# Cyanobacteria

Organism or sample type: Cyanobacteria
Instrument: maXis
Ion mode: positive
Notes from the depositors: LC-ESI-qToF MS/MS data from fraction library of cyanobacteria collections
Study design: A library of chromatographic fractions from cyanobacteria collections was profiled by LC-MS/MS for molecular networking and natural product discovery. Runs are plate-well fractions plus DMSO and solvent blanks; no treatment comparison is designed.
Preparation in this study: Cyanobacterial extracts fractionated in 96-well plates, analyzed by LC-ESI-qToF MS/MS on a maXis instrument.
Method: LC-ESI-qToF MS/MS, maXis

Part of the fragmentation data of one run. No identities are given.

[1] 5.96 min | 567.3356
S [above 25% of base peak] | 279.103, 297.114, 535.304, 567.333
M [5-25%] | 164.997, 178.978, 179.055, 191.052, 195.013, 197.033, 197.049, 231.081, 233.097, 278.101, 280.109, 296.125, 298.117, 311.129, 312.137, 313.137, 329.140, 342.155, 533.314, 536.312, 537.314, 565.343
W [below 5%] | 146.988, 149.004, 151.019, 166.041, 193.067, 229.061, 277.103, 315.195, 332.150, 534.307

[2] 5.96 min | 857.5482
S [above 25% of base peak] | 301.175, 857.546
M [5-25%] | 302.178, 579.360
W [below 5%] | 313.163, 580.359

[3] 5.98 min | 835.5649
S [above 25% of base peak] | 301.175, 579.359, 580.364
M [5-25%] | 302.178
W [below 5%] | 303.181, 581.365

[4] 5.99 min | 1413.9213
S [above 25% of base peak] | 301.174, 579.358, 857.543, 858.547, 859.554
M [5-25%] | 302.177, 345.965, 500.340, 579.265, 579.440, 580.364, 581.363, 592.376, 845.526, 851.508, 852.526, 853.542, 857.676, 858.660, 860.572, 1129.709, 1130.713, 1131.715, 1132.724, 1234.157, 1410.902, 1413.920
W [below 5%] | 856.519, 873.518, 911.096, 1097.403, 1129.804, 1289.168, 1408.967, 1409.905, 1411.944

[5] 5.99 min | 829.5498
S [above 25% of base peak] | 301.173, 573.343, 574.346
M [5-25%] | 575.350, 576.350, 577.335, 579.361
W [below 5%] | 574.421, 574.479, 591.329, 592.344

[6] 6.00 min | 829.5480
S [above 25% of base peak] | 573.342, 574.349
M [5-25%] | 301.175, 575.345, 576.344, 579.359
W [below 5%] | 237.036, 259.108, 263.051, 301.888, 313.172, 571.324, 573.230, 573.447, 574.444, 577.334, 577.343, 578.340, 591.349, 827.453, 829.537

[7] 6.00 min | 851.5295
S [above 25% of base peak] | 301.176, 573.340, 574.348, 851.530
M [5-25%] | 295.155, 302.178, 317.145, 331.182, 335.185, 340.167, 343.108, 369.264, 398.319, 399.277, 403.187, 419.214, 474.296, 478.232, 551.362, 575.339, 576.359, 577.338, 579.364, 581.392, 591.334, 593.313, 595.331, 597.338, 676.438, 714.946, 808.005, 845.522, 846.523, 847.536, 849.503, 850.018

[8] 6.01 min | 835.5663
S [above 25% of base peak] | 301.175, 579.361
M [5-25%] | 302.179, 580.362, 581.360
W [below 5%] | 301.241, 558.378, 575.347, 582.369

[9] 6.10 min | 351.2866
S [above 25% of base peak] | 329.138, 351.286
M [5-25%] | 124.122, 135.075, 137.129, 139.078, 176.993, 190.125, 191.170, 193.021, 201.041, 202.095, 225.134, 265.994, 269.145, 275.074, 277.227, 279.104, 295.120, 295.154, 297.114, 304.158, 305.176, 308.200, 310.146, 311.131, 312.136, 313.155, 313.661, 317.175, 325.176, 330.138, 331.146, 331.178, 331.990, 349.208

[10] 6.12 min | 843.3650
S [above 25% of base peak] | 589.379, 843.359
M [5-25%] | 158.965, 261.140, 281.100, 282.100, 293.154, 301.173, 313.167, 331.174, 333.174, 345.173, 351.178, 361.249, 367.137, 395.164, 398.267, 438.293, 453.180, 467.187, 472.092, 481.217, 552.362, 567.240, 579.365, 585.309, 588.332, 589.302, 590.305, 590.384, 591.392, 592.346, 626.276, 654.278, 669.298, 709.325

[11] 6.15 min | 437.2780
S [above 25% of base peak] | 437.277
M [5-25%] | 139.136, 279.196, 295.152, 301.176, 302.174, 302.220, 313.165, 318.051, 373.167, 374.170, 391.256
W [below 5%] | 105.072, 115.071, 135.116, 147.091, 157.077, 183.057, 205.159, 207.177, 213.193, 219.130, 271.111, 290.139, 307.163, 314.172, 340.236, 357.209, 359.187, 360.191, 402.780, 420.204, 423.040, 434.182, 434.335, 434.750

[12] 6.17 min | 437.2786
S [above 25% of base peak] | 437.279
M [5-25%] | 138.091, 180.174, 201.075, 263.133, 265.179, 269.135, 273.117, 277.294, 281.141, 295.157, 300.278, 301.171, 302.173, 331.174, 337.181, 344.154, 348.870, 369.158, 373.170, 409.708, 435.249, 435.286
